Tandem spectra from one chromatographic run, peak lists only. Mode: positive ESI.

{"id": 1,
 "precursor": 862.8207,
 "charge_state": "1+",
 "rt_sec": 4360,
 "mz": [605.7666, 563.6714, 577.6204, 579.6213, 589.7067, 845.8347, 844.7592, 240.2627, 562.8768, 828.0303, 603.6517, 594.5505, 606.7722, 551.5372],
 "h": [100, 45, 42, 36, 25, 21, 13, 12, 10, 8, 8, 7, 7, 5]}

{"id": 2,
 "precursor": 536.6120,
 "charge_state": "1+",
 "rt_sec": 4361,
 "mz": [536.6118, 299.0612, 417.8560, 149.0446, 281.0504, 297.3337, 296.3305, 344.9760, 284.3305, 358.8430, 167.0551, 415.0340, 320.9199, 359.0281],
 "h": [100, 4, 2, 2, 2, 2, 2, 1, 1, 1, 1, 1, 1, 1]}

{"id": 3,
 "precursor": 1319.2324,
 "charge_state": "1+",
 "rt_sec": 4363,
 "mz": [742.6890, 1301.5371, 784.8003, 716.7163, 731.8451, 732.7504, 1302.6149, 1283.9034, 1259.3788, 702.6738, 758.8744, 678.5247, 1245.4633, 757.8245],
 "h": [100, 61, 58, 41, 39, 38, 36, 34, 30, 30, 29, 22, 21, 21]}

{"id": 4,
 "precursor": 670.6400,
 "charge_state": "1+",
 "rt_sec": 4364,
 "mz": [553.6393, 370.4203, 371.3998, 652.5895, 552.9005, 653.4796, 369.3614, 539.7295, 303.2525, 482.3721, 610.6485, 634.7705, 552.1700, 283.2242],
 "h": [100, 49, 45, 44, 23, 22, 20, 10, 9, 8, 8, 7, 6, 6]}

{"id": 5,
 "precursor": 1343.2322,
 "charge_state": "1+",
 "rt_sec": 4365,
 "mz": [785.8220, 757.7141, 784.8058, 756.8151, 742.7446, 1326.4487, 759.7714, 740.7655, 741.8068, 701.7520, 731.6730, 792.1133, 784.0291, 715.7642],
 "h": [100, 90, 85, 70, 47, 45, 33, 27, 25, 25, 23, 22, 21, 20]}

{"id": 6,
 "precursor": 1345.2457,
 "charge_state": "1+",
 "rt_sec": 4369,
 "mz": [785.7356, 784.7195, 743.6956, 742.7784, 786.8586, 1106.0179, 759.8950, 571.4261, 703.4394, 744.6045, 757.7113, 756.8055, 1064.0011, 729.8110],
 "h": [100, 77, 27, 19, 8, 5, 5, 4, 4, 3, 3, 3, 3, 2]}

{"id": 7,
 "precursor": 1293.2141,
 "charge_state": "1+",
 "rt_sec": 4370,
 "mz": [731.6533, 732.6759, 1275.2405, 1195.6799, 716.7303, 1275.8977, 1251.5668, 1212.5067, 1041.8376, 787.4633, 1232.3108, 702.7631, 1210.1630, 994.8894],
 "h": [100, 80, 65, 55, 48, 44, 40, 40, 37, 36, 35, 29, 29, 26]}

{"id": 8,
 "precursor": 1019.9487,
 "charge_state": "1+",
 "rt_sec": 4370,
 "mz": [369.3923, 651.7310, 737.8138, 731.7413, 689.8539, 649.7839, 743.8716, 663.8289, 703.8414, 723.8224, 717.8619, 697.7427, 1002.1266, 757.8727],
 "h": [100, 47, 45, 18, 17, 17, 14, 12, 11, 11, 11, 10, 8, 6]}

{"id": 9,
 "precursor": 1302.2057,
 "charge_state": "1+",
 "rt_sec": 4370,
 "mz": [715.7054, 1284.2295, 743.2535, 714.5526, 1259.5190, 741.8507, 741.0604, 1035.8613, 658.7999, 700.8290, 712.7070, 701.6970, 1243.0818, 1019.3882],
 "h": [100, 74, 48, 46, 33, 32, 27, 23, 18, 17, 17, 17, 16, 16]}

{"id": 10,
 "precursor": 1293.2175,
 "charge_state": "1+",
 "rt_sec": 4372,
 "mz": [1044.0363, 1277.4294, 1042.9399, 708.7720, 1013.2295, 1187.5856, 1041.0846, 733.7885, 924.7355, 680.7671, 737.0037, 1041.6989, 1235.5424, 1278.3998],
 "h": [100, 89, 89, 58, 51, 50, 47, 47, 40, 37, 36, 34, 33, 32]}

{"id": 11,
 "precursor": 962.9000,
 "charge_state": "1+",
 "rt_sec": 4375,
 "mz": [663.7100, 662.6895, 661.7129, 946.0001, 578.6163, 689.7463, 579.6069, 660.7280, 606.6465, 688.7338, 607.6710, 577.6290, 605.6621, 634.6936],
 "h": [100, 87, 72, 58, 58, 53, 46, 46, 46, 39, 38, 24, 21, 15]}

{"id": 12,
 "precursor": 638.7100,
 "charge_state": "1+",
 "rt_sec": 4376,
 "mz": [619.8544, 620.8298],
 "h": [100, 39]}

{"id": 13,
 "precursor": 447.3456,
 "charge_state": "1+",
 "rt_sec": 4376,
 "mz": [289.0707, 141.0731, 307.1640, 85.0801, 99.0403, 429.3806, 149.0452, 431.2182, 430.3576, 290.0467, 389.4142, 387.2169, 167.0428, 403.4147],
 "h": [100, 72, 35, 20, 18, 6, 6, 3, 2, 2, 1, 1, 1, 1]}

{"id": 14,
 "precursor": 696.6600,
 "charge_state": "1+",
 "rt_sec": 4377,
 "mz": [370.3678, 371.3567, 369.4175, 678.7540, 679.7004, 636.6158, 577.7621, 638.3289, 311.3577, 384.3759, 609.5562, 372.1278, 398.4727, 329.3574],
 "h": [100, 58, 53, 27, 18, 11, 6, 5, 4, 3, 3, 3, 3, 3]}

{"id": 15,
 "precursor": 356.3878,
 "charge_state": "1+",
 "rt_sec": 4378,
 "mz": [338.4003, 339.4317],
 "h": [100, 11]}

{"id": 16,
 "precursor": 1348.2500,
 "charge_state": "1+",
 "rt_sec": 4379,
 "mz": [742.7747, 785.7897, 786.8237, 743.7404, 787.7494, 1330.3098, 744.8280, 760.7460, 1289.1464, 717.7235, 761.8179, 1312.2705, 745.7230, 1203.4213],
 "h": [100, 98, 84, 81, 75, 37, 31, 31, 26, 16, 16, 16, 15, 14]}

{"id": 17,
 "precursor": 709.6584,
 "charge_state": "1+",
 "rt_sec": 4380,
 "mz": [691.8225, 691.0979, 692.7190, 664.7069, 604.7397, 578.6917, 421.3994, 650.7362, 635.6239, 292.3546, 370.3717, 521.7092, 648.7949, 649.6699],
 "h": [100, 41, 39, 37, 33, 27, 22, 14, 14, 11, 11, 11, 11, 11]}

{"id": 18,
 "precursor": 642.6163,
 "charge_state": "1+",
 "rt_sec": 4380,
 "mz": [624.6843, 625.6680, 525.6692, 584.4347, 582.4389, 524.7372, 568.4073, 537.6665, 607.0612, 539.2375, 484.1255, 629.3923, 369.3235, 597.8924],
 "h": [100, 57, 42, 18, 15, 13, 12, 11, 9, 9, 9, 9, 8, 8]}

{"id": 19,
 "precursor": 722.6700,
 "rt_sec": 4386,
 "mz": [370.4055, 705.7018, 371.3807, 369.3670, 704.8912, 703.9312, 662.1201, 604.8224, 663.0219, 706.6283, 680.7389, 686.7322, 663.7018, 664.6511],
 "h": [100, 64, 60, 56, 25, 9, 8, 5, 5, 5, 5, 5, 4, 4]}

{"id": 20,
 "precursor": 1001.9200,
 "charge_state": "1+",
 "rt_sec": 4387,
 "mz": [702.7651, 985.0481, 604.6357, 701.7952, 603.6482, 674.7428, 632.6541, 673.8422, 631.6324, 618.7363, 688.7486, 700.7977, 617.7396, 676.7751],
 "h": [100, 51, 41, 40, 26, 23, 22, 14, 12, 10, 10, 6, 5, 4]}

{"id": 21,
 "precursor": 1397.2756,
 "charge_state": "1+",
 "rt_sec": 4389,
 "mz": [785.7719, 784.7336, 819.0979, 1380.6578, 786.7246, 787.8982, 791.0303, 812.7581, 1338.3165, 796.0015, 869.9692, 796.9183, 840.9703, 1368.0834],
 "h": [100, 55, 25, 12, 11, 6, 6, 6, 6, 5, 4, 4, 3, 3]}

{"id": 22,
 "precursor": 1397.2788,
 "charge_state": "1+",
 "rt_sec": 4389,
 "mz": [784.8109, 785.8102, 1379.3202, 786.8661, 794.8190, 1145.0813, 793.0286, 1141.4102, 796.8556, 1115.4873, 1337.3483, 892.8783, 799.0312, 850.7108],
 "h": [100, 11, 7, 7, 6, 5, 4, 3, 2, 2, 2, 2, 2, 2]}

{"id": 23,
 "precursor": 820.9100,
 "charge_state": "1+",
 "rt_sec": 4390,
 "mz": [820.9120, 563.6312, 802.9003, 564.6349, 507.5689, 535.6002, 591.6631, 592.6662, 801.8975, 562.6282, 508.5722, 536.6037, 506.5653, 296.3307],
 "h": [100, 16, 15, 12, 6, 6, 6, 5, 5, 4, 4, 4, 3, 2]}

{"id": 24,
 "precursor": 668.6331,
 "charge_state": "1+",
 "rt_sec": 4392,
 "mz": [369.3894, 650.8585, 367.4132, 594.5300, 638.6276, 556.2542, 652.3771, 610.8585, 551.1729, 591.7154, 656.7845, 321.1079, 610.0162, 412.3672],
 "h": [100, 25, 6, 5, 4, 4, 3, 3, 3, 3, 2, 2, 2, 2]}

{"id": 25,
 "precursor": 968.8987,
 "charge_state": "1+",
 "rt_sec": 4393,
 "mz": [685.7346, 952.0079, 711.6802, 683.6558, 951.1625, 629.6461, 657.7702, 617.7363, 601.6733, 603.6758, 950.1570, 645.7651, 643.7035, 687.8719],
 "h": [100, 67, 30, 29, 24, 20, 13, 13, 13, 12, 7, 7, 6, 5]}

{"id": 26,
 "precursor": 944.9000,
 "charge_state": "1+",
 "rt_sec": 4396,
 "mz": [928.0187, 645.7282, 927.1794, 659.7573, 617.6807, 631.6925, 643.6935, 660.8045, 673.7601, 687.7236, 661.6751, 603.5774, 926.3185, 589.7223],
 "h": [100, 81, 42, 37, 32, 31, 25, 24, 21, 20, 20, 18, 16, 16]}

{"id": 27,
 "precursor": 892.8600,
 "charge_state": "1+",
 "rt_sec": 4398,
 "mz": [591.6174, 593.6254, 875.9882, 619.7147, 605.6918, 875.1373, 577.5116, 579.5602, 592.7130, 607.7020, 201.1203, 578.8406, 857.1719, 610.5831],
 "h": [100, 87, 75, 73, 72, 60, 37, 28, 27, 20, 18, 17, 17, 16]}

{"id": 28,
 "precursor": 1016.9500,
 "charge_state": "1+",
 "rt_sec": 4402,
 "mz": [717.7446, 716.7738, 1000.0045, 604.6139, 605.6139, 632.6740, 689.7440, 715.7948, 688.7549, 633.6619, 603.6219, 631.6293, 661.7112, 660.6994],
 "h": [100, 76, 64, 44, 33, 25, 24, 24, 20, 18, 17, 8, 7, 7]}

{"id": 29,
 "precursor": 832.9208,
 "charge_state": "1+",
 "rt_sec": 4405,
 "mz": [832.9198, 576.6435, 814.9092, 520.5806, 590.6592, 184.0728, 548.6133, 296.3306, 562.6295, 352.3925, 534.5968, 282.3149, 618.6933, 506.5649],
 "h": [100, 21, 16, 16, 14, 9, 3, 3, 2, 2, 2, 2, 2, 2]}

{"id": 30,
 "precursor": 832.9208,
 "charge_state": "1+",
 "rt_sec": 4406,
 "mz": [815.9996, 815.0111, 576.7799, 520.6716, 590.8110, 184.0050, 355.1099, 577.8185],
 "h": [100, 91, 20, 19, 14, 8, 7, 7]}

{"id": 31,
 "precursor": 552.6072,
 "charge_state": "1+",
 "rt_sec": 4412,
 "mz": [534.6490, 296.3333, 356.4121, 535.6600, 297.2993, 300.3037],
 "h": [100, 62, 54, 50, 12, 6]}

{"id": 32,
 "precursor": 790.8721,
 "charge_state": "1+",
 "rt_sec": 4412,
 "mz": [790.8734, 184.0732, 534.5984, 185.0766, 592.6763, 772.8643, 186.0774, 300.3249, 535.5986, 773.8677, 605.5452, 356.3885, 538.5938, 121.0286],
 "h": [100, 28, 7, 6, 4, 3, 3, 1, 1, 1, 1, 1, 1, 1]}

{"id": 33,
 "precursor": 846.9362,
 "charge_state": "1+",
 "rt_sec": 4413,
 "mz": [829.1090, 830.0942, 590.7610, 534.7130, 591.7673, 575.6192],
 "h": [100, 63, 56, 28, 11, 6]}

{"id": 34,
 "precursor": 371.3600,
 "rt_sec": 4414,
 "mz": [245.2733, 244.2231, 289.3346, 259.2342, 353.4177, 260.2108, 162.0979, 258.2141, 136.0905, 216.2273, 261.2121, 235.2256, 234.1884, 205.2504],
 "h": [100, 91, 89, 82, 80, 75, 65, 61, 60, 54, 54, 53, 52, 49]}

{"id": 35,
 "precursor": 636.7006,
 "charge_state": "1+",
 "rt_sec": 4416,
 "mz": [618.7934, 619.8077, 352.4248, 324.3632, 272.3140],
 "h": [100, 30, 21, 19, 6]}

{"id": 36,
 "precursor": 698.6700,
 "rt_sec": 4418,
 "mz": [581.7809, 680.7155, 370.3872, 681.6564, 371.3921, 369.3188, 567.7089, 553.7484, 331.2924, 580.8004, 638.4517, 680.0621, 552.7752, 566.7296],
 "h": [100, 63, 42, 42, 36, 30, 28, 24, 22, 19, 19, 12, 10, 10]}

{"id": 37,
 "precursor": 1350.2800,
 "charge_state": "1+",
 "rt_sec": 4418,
 "mz": [1332.4773, 1290.6193, 789.8558, 764.7461, 737.9299, 788.9312, 763.0304, 1299.2201, 1068.8363, 765.8892, 745.7693, 1038.1548, 1305.9154, 762.0753],
 "h": [100, 49, 38, 33, 29, 29, 26, 25, 25, 23, 22, 21, 20, 20]}

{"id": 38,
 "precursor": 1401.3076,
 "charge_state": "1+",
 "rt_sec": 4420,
 "mz": [799.7992, 798.9091, 841.8141, 826.8101, 1384.5465, 869.8584, 868.8793, 770.8446, 813.1726, 815.7040, 817.9185, 786.7648, 798.0345, 790.0538],
 "h": [100, 96, 38, 36, 28, 26, 24, 21, 18, 17, 16, 16, 14, 13]}

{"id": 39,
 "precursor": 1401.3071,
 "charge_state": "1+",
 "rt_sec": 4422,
 "mz": [798.7782, 813.8805, 1383.2882, 785.7699, 868.8142, 826.8496, 799.8411, 840.8746, 849.1738, 786.8551, 784.7454, 814.8679, 787.9275, 816.8849],
 "h": [100, 28, 28, 25, 25, 18, 17, 17, 15, 14, 14, 12, 12, 12]}

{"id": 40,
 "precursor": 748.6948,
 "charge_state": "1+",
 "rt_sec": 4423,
 "mz": [184.0729, 185.0762, 352.7675, 129.0912, 686.1132, 714.0594, 263.0251, 158.0728, 100.8667, 341.3019],
 "h": [100, 10, 5, 5, 5, 4, 4, 4, 4, 4]}

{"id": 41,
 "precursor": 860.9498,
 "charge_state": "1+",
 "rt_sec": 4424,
 "mz": [860.9379, 184.0725, 370.3678, 97.1014, 664.7265, 106.8955, 842.9267, 652.6818, 538.0554, 483.8790, 518.4888, 248.8514, 228.2695, 98.9027],
 "h": [100, 15, 6, 6, 5, 5, 5, 4, 4, 4, 4, 3, 3, 3]}

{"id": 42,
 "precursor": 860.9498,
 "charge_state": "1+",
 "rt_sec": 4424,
 "mz": [843.9688, 842.9442, 370.3799, 575.6877, 603.7712, 577.6976, 604.7562, 561.6741, 576.6410, 801.0129, 825.8082, 589.6379, 844.7430, 578.6284],
 "h": [100, 37, 7, 5, 4, 4, 3, 3, 3, 3, 3, 3, 2, 2]}

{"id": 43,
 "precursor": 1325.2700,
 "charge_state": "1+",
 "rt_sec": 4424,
 "mz": [764.8944, 1307.3694, 592.8447, 737.8763, 722.7767, 736.7433, 1295.2504, 1069.2133, 1265.5070, 1143.3118, 1262.3954, 1040.8962, 1144.9232, 1085.1221],
 "h": [100, 67, 60, 58, 49, 32, 24, 21, 21, 21, 20, 16, 14, 13]}

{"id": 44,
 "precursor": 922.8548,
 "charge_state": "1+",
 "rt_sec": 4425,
 "mz": [649.6703, 904.9995, 623.5763, 905.8868, 651.7073, 663.7892, 677.8557, 862.8907, 792.0264, 621.6930, 601.6479, 369.4177, 640.7296, 625.7333],
 "h": [100, 86, 57, 55, 41, 31, 30, 27, 25, 25, 18, 16, 16, 14]}

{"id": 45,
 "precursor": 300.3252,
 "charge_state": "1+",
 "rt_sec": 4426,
 "mz": [282.2761, 240.1995, 283.2500, 258.2010, 85.0852, 264.1768, 199.9547, 272.0550, 256.1160, 198.1316, 257.2628, 205.0330, 199.2458, 265.2954],
 "h": [100, 13, 9, 3, 3, 2, 2, 2, 2, 2, 1, 1, 1, 1]}

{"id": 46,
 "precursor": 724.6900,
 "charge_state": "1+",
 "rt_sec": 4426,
 "mz": [361.2749, 706.7081, 335.2571, 607.6631, 95.0849, 231.2351, 357.2757, 94.0032, 565.7056, 299.1854, 518.2361, 276.0635, 102.1252, 349.0922],
 "h": [100, 73, 64, 64, 56, 53, 51, 50, 50, 50, 49, 48, 48, 47]}

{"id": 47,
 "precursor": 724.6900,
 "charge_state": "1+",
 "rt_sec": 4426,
 "mz": [370.3630, 706.7363, 371.3502, 369.3321, 707.5978, 364.3110, 706.1005, 390.3583, 664.7643, 666.5962, 607.6044, 648.7219, 665.7330, 663.8804],
 "h": [100, 62, 62, 59, 45, 20, 12, 12, 12, 9, 8, 8, 7, 7]}

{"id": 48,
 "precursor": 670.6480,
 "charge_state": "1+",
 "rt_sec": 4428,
 "mz": [553.7487, 652.5688, 653.4375, 369.3766, 552.7609, 414.3319, 539.7517, 612.1945, 610.4922, 648.3563, 482.3906, 635.5156, 386.2870, 524.6193],
 "h": [100, 63, 37, 36, 24, 15, 14, 14, 13, 9, 8, 8, 8, 8]}

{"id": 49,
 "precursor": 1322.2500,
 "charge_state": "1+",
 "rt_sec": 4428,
 "mz": [1304.5175, 1262.3435, 1286.5024, 1305.3848, 1259.7506, 1292.0085, 1293.0334, 371.4052, 1310.0953, 1303.5972, 1040.0784, 1306.1025, 708.6157, 745.9312],
 "h": [100, 57, 39, 39, 36, 33, 31, 30, 29, 28, 27, 27, 24, 24]}

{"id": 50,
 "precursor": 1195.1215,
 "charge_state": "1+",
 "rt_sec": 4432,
 "mz": [1178.3201, 1177.4296, 938.9974, 407.3279, 897.5493, 841.4309, 913.1182, 986.1252, 966.9828, 1068.0762, 1123.3413, 888.0530, 829.8931, 713.7130],
 "h": [100, 78, 19, 12, 10, 9, 9, 8, 8, 7, 7, 7, 7, 7]}

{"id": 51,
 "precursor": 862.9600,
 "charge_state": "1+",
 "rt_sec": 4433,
 "mz": [846.0511, 845.1414, 563.5778, 589.5695, 577.5618, 844.1790, 590.7963, 591.6456, 603.6301, 606.7612, 578.7036, 802.8274, 372.3745, 561.7922],
 "h": [100, 49, 47, 22, 20, 15, 9, 9, 7, 6, 6, 5, 5, 4]}

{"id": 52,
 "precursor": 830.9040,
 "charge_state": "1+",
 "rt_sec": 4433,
 "mz": [184.0731, 284.2941, 340.3558, 562.5951, 97.1017],
 "h": [100, 12, 12, 7, 6]}

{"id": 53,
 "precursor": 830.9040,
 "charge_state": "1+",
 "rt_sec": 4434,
 "mz": [812.9487, 813.9755, 184.0697, 562.6597],
 "h": [100, 67, 34, 25]}

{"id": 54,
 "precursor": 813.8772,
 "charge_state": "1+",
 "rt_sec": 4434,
 "mz": [184.0039, 795.9642, 787.0319, 796.8158, 743.9626, 561.7135, 589.7833, 757.8868, 729.8754, 533.6660, 519.6975, 603.6820, 617.6960, 659.7461],
 "h": [100, 88, 10, 10, 9, 8, 8, 7, 7, 6, 6, 5, 5, 5]}

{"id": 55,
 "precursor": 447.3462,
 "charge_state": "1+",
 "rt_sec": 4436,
 "mz": [289.0771, 141.0826, 307.1667, 85.0779, 99.1027, 429.3531, 148.9696, 287.2592, 430.4832, 387.2005, 389.3844, 431.1353, 167.0918],
 "h": [100, 69, 30, 18, 17, 5, 5, 2, 2, 1, 1, 1, 1]}

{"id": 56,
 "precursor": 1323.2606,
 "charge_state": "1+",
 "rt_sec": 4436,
 "mz": [1306.4752, 1294.2450, 737.6512, 1289.3091, 1264.3981, 763.5289, 588.8413, 1266.3186, 1307.4304, 1071.9161, 686.0271, 1150.5150, 1067.0099, 661.7800],
 "h": [100, 91, 36, 35, 32, 21, 21, 20, 19, 18, 18, 16, 16, 15]}

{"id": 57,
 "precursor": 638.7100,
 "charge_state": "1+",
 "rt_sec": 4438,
 "mz": [619.8550, 620.8369],
 "h": [100, 53]}

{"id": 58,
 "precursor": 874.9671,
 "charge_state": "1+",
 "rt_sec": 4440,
 "mz": [575.5969, 603.6274, 857.9645, 577.6140, 857.1624, 601.6144, 605.7505, 549.5661, 576.6058, 618.7907, 590.6954, 562.7598, 551.5841, 840.0863],
 "h": [100, 58, 56, 24, 21, 17, 5, 5, 5, 4, 4, 4, 4, 4]}

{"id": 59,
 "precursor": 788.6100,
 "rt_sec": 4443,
 "mz": [184.0153, 770.9258, 603.6006, 769.9274, 184.9489, 771.8915, 728.4132, 730.6649, 186.0596, 524.5894, 729.6907, 752.2729, 753.8928, 745.0400],
 "h": [100, 18, 17, 9, 9, 4, 3, 2, 2, 2, 2, 2, 1, 1]}

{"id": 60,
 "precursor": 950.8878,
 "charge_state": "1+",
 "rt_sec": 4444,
 "mz": [651.6773, 933.9098, 677.6974, 933.0365, 627.6745, 915.6736, 663.6627, 369.3989, 649.7515, 652.4703, 820.0258, 629.7249, 551.4763, 565.6271],
 "h": [100, 22, 18, 16, 7, 6, 5, 5, 5, 4, 4, 4, 4, 4]}

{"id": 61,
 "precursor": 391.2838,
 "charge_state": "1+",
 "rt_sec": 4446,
 "mz": [279.0919, 148.9463, 113.0679, 166.9949, 71.0985, 261.2200, 373.2664, 331.2202, 374.2126, 332.1268, 317.3441, 349.3060],
 "h": [100, 95, 34, 20, 14, 12, 8, 2, 2, 2, 1, 1]}

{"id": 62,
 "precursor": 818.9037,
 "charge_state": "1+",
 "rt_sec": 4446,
 "mz": [801.9570, 800.9205, 562.6469, 633.7286, 547.6042, 590.6707, 534.7225, 184.0052, 549.7430, 356.3853, 758.7487, 506.6719, 563.8226, 783.7444],
 "h": [100, 84, 18, 13, 12, 9, 9, 9, 8, 8, 8, 8, 7, 5]}

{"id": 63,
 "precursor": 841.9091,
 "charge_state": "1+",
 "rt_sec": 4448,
 "mz": [823.9496, 184.0361, 757.9932, 824.8682, 687.8842, 730.0089, 603.7617, 631.8892, 715.9584, 785.9790, 771.9496, 645.8491, 575.6879, 589.7852],
 "h": [100, 34, 12, 12, 10, 9, 9, 8, 8, 8, 8, 7, 7, 7]}

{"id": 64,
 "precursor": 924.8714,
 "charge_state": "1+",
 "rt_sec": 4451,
 "mz": [907.0293, 908.0038, 603.6873, 625.6906, 601.5864, 651.6479, 865.0695, 627.7131, 878.7518, 629.6085, 851.6112, 641.8202, 573.7140, 905.9102],
 "h": [100, 91, 63, 62, 53, 41, 14, 11, 10, 9, 9, 8, 7, 7]}

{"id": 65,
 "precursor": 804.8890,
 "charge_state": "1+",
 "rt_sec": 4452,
 "mz": [300.3350, 787.0050, 296.3420, 788.0862, 282.3246, 328.3951, 272.3028, 356.4418, 301.1340, 608.7988],
 "h": [100, 78, 14, 11, 7, 7, 7, 6, 4, 4]}

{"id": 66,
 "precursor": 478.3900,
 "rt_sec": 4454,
 "mz": [419.8517, 322.9139, 360.8382, 304.9032, 418.8549, 102.1274, 337.2735, 437.8608, 359.8415, 263.9031, 167.9933, 123.1160, 458.0696, 353.3637],
 "h": [100, 32, 28, 14, 13, 6, 5, 3, 3, 3, 3, 2, 2, 2]}

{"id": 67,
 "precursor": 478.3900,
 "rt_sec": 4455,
 "mz": [460.4139, 461.3772, 418.4626, 337.2914, 419.1520, 459.4974, 420.1425, 433.4919, 417.8105, 436.3446, 434.4706, 360.8229, 437.2466, 435.4308],
 "h": [100, 39, 28, 27, 21, 18, 16, 11, 11, 11, 10, 9, 9, 9]}

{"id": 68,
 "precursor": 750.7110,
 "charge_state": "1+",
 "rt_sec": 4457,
 "mz": [732.7239, 369.4265, 390.2863, 733.7942, 707.5865, 576.7928, 732.0978, 690.5172, 632.7681, 662.7394, 604.7560, 646.8000, 626.7028, 677.1066],
 "h": [100, 94, 90, 80, 71, 45, 32, 30, 18, 17, 13, 13, 12, 12]}

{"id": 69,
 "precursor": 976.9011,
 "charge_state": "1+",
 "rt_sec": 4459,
 "mz": [201.1270, 184.0731, 329.1437, 458.3575, 189.0510, 430.0835, 432.0169, 449.3503, 305.9869, 113.0951, 165.2136, 421.4848],
 "h": [100, 39, 24, 23, 23, 22, 22, 21, 21, 20, 20, 20]}

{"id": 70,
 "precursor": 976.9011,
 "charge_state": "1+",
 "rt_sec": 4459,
 "mz": [677.6521, 960.0510, 959.1909, 703.8243, 651.7605, 958.4568, 942.0869, 675.7465, 676.6995, 369.3790, 917.1014, 649.6893, 941.0160, 609.5193],
 "h": [100, 75, 60, 36, 35, 22, 17, 17, 13, 11, 10, 9, 7, 7]}

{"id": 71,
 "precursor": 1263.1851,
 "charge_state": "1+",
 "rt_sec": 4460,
 "mz": [1247.4620, 1246.3766, 1204.2040, 981.9418, 407.3537, 822.9296, 680.6611, 1179.2152, 892.9377, 1075.2510, 1152.4937, 954.3938, 578.7983, 373.4056],
 "h": [100, 45, 19, 11, 10, 9, 8, 8, 7, 7, 7, 6, 6, 6]}

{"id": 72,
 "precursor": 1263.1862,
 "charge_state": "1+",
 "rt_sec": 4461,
 "mz": [1246.3195, 1245.4705, 1203.5026, 749.8085, 953.9668, 942.1287, 545.6783, 781.7471, 613.7097, 1244.3253, 994.1270, 756.5952, 449.5085, 657.5009],
 "h": [100, 22, 17, 13, 12, 8, 8, 8, 7, 7, 6, 6, 6, 6]}

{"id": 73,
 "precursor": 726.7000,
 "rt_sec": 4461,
 "mz": [609.6730, 337.2732, 363.2888, 608.6683, 339.2900, 364.2608, 118.1228, 390.2798, 620.7043, 271.2435, 119.9721, 559.2164, 258.0246, 106.8924],
 "h": [100, 43, 34, 19, 10, 8, 8, 7, 3, 3, 3, 3, 2, 2]}

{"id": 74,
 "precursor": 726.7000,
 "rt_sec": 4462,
 "mz": [609.8094, 364.2902, 390.2955, 708.6305, 608.8200, 709.6803, 370.4288, 363.3695, 388.2897, 337.2857, 371.4353, 666.4371, 667.4880, 668.7021],
 "h": [100, 50, 46, 46, 26, 20, 18, 17, 9, 9, 9, 9, 7, 6]}

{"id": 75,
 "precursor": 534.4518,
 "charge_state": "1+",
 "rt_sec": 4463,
 "mz": [516.5267, 296.3529, 517.5612, 474.2204, 475.0636, 415.9007, 476.2408, 498.6090, 434.0270, 499.5479, 515.5506, 492.6780, 393.4703, 491.5618],
 "h": [100, 36, 36, 26, 18, 13, 13, 11, 9, 9, 7, 7, 6, 6]}

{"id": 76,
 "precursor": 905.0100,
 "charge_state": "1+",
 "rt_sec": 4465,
 "mz": [605.6459, 603.6313, 887.9702, 604.6180, 631.6393, 577.5767, 886.8630, 579.7006, 606.5449, 602.7544, 607.6749, 633.6720, 869.8718, 578.6656],
 "h": [100, 49, 36, 20, 11, 9, 7, 4, 3, 2, 2, 1, 1, 1]}

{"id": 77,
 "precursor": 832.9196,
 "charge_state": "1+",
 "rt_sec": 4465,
 "mz": [184.0730, 832.9233, 185.0769, 300.3263, 814.9115, 413.4723, 707.5140, 800.5516, 428.7690, 437.3338, 200.1892, 773.7695, 606.9322, 285.1035],
 "h": [100, 80, 14, 7, 5, 4, 4, 4, 4, 4, 4, 4, 4, 4]}

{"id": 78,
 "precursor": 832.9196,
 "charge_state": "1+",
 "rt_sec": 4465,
 "mz": [815.8582, 814.8643, 356.2257, 355.1161, 773.0425, 184.1527, 787.0068, 281.1006, 594.7992, 758.9507, 796.8578, 636.8156, 678.9923, 590.6801],
 "h": [100, 96, 27, 19, 17, 16, 12, 11, 9, 7, 7, 6, 6, 6]}

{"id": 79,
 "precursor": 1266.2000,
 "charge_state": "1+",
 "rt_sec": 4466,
 "mz": [1249.2902, 1248.4105, 1206.1797, 1000.2028, 1148.0568, 1166.1810, 384.3903, 538.3375, 441.4149, 681.4865, 546.6110, 499.3880, 1247.4619, 440.4543],
 "h": [100, 61, 17, 8, 7, 6, 6, 6, 6, 6, 6, 6, 6, 6]}

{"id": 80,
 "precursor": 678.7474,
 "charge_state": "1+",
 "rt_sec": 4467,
 "mz": [272.2986, 300.3406, 356.4295, 340.4211, 338.3977, 661.6158, 660.6804, 310.3485, 634.7280, 590.7775, 548.7444, 618.6866, 282.3033, 339.3895],
 "h": [100, 46, 36, 21, 20, 20, 20, 9, 4, 3, 3, 3, 3, 2]}

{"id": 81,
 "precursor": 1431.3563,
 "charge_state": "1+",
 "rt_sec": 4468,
 "mz": [827.9216, 826.8193, 1414.7629, 869.8755, 870.8896, 845.9473, 1413.9115, 828.8676, 871.8865, 869.0167, 1188.5931, 1372.4882, 820.9321, 885.4655],
 "h": [100, 63, 61, 44, 37, 24, 22, 21, 20, 15, 13, 13, 12, 12]}

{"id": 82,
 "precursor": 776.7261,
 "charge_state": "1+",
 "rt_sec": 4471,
 "mz": [184.0730, 300.3255, 730.7857, 185.0766, 296.3302, 520.5873, 282.3149, 109.1006, 272.2963, 492.5505, 426.6745, 133.0856, 218.8658, 382.4367],
 "h": [100, 27, 13, 13, 10, 8, 8, 7, 6, 6, 4, 4, 4, 4]}

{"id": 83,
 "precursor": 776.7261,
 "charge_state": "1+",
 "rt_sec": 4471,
 "mz": [759.7478, 758.8298, 369.3271, 718.5144, 733.6316, 520.6690, 492.6858, 730.8810, 183.9875, 300.3219, 716.7607, 635.8057, 591.4360, 652.6664],
 "h": [100, 97, 85, 32, 25, 22, 19, 18, 15, 14, 13, 13, 12, 11]}

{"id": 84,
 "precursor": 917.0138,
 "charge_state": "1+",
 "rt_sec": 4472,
 "mz": [900.0646, 899.1742, 617.6172, 603.6851, 882.1614, 898.3910, 589.5835, 856.9290, 605.7471, 577.6074, 643.7421, 619.7610, 591.7035, 631.8404],
 "h": [100, 50, 42, 20, 17, 8, 7, 7, 5, 5, 5, 5, 4, 4]}

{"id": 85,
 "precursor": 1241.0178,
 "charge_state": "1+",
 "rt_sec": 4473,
 "mz": [1223.3470, 638.6001, 912.7715, 986.9062, 1205.5088, 652.9505, 680.8192, 658.4755, 748.6515, 1099.2788, 931.8541, 1150.3074, 1196.4584, 1180.0532],
 "h": [100, 21, 6, 5, 5, 5, 5, 4, 4, 4, 4, 4, 3, 3]}

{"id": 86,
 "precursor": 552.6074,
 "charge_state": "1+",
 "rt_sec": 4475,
 "mz": [534.7217, 296.3715, 535.6839, 300.3577, 496.3871],
 "h": [100, 53, 44, 5, 5]}

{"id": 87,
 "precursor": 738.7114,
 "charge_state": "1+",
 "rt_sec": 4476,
 "mz": [720.6384, 721.5793, 607.7827, 680.5400, 678.6050, 521.5148, 695.5725, 664.8231, 703.7411, 606.8406, 662.6392, 390.3339, 703.0031, 704.7776],
 "h": [100, 32, 17, 17, 16, 11, 11, 10, 8, 8, 7, 7, 7, 6]}

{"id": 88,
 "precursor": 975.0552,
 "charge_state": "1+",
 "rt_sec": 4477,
 "mz": [958.1711, 957.2732, 940.0792, 675.7565, 956.1310, 922.1019, 201.0813, 673.7770, 649.6627, 605.6145, 701.8385, 603.6284, 959.0494, 368.3950],
 "h": [100, 15, 7, 6, 3, 3, 3, 3, 3, 3, 2, 2, 2, 2]}

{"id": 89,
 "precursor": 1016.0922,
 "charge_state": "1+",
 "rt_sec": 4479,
 "mz": [1000.1447, 999.2625, 717.8395, 605.7301, 715.9003, 982.2770, 716.8870, 986.9688, 577.6387, 604.7478, 633.6452, 691.8847, 964.1368, 971.6052],
 "h": [100, 50, 36, 31, 29, 22, 22, 15, 13, 12, 9, 9, 9, 9]}

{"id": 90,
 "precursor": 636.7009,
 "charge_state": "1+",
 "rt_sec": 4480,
 "mz": [618.7996, 619.7878, 356.4234, 324.3773, 548.7079],
 "h": [100, 28, 22, 17, 8]}

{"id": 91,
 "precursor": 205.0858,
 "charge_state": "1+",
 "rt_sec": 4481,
 "mz": [149.1190, 187.2315, 188.1973, 145.1436, 163.2092, 146.0640, 157.1294, 121.1527, 144.0799, 170.1507, 99.1374],
 "h": [100, 56, 37, 16, 12, 8, 6, 5, 4, 4, 3]}

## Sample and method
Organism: Homo sapiens
MS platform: LTQ Orbitrap Velos
Method: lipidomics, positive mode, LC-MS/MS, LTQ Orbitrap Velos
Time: 0 h
Extract: MPLEx chloroform/methanol, lipid phase
Treatment: icMERS-CoV infection
Material: primary human airway epithelial cells
Title: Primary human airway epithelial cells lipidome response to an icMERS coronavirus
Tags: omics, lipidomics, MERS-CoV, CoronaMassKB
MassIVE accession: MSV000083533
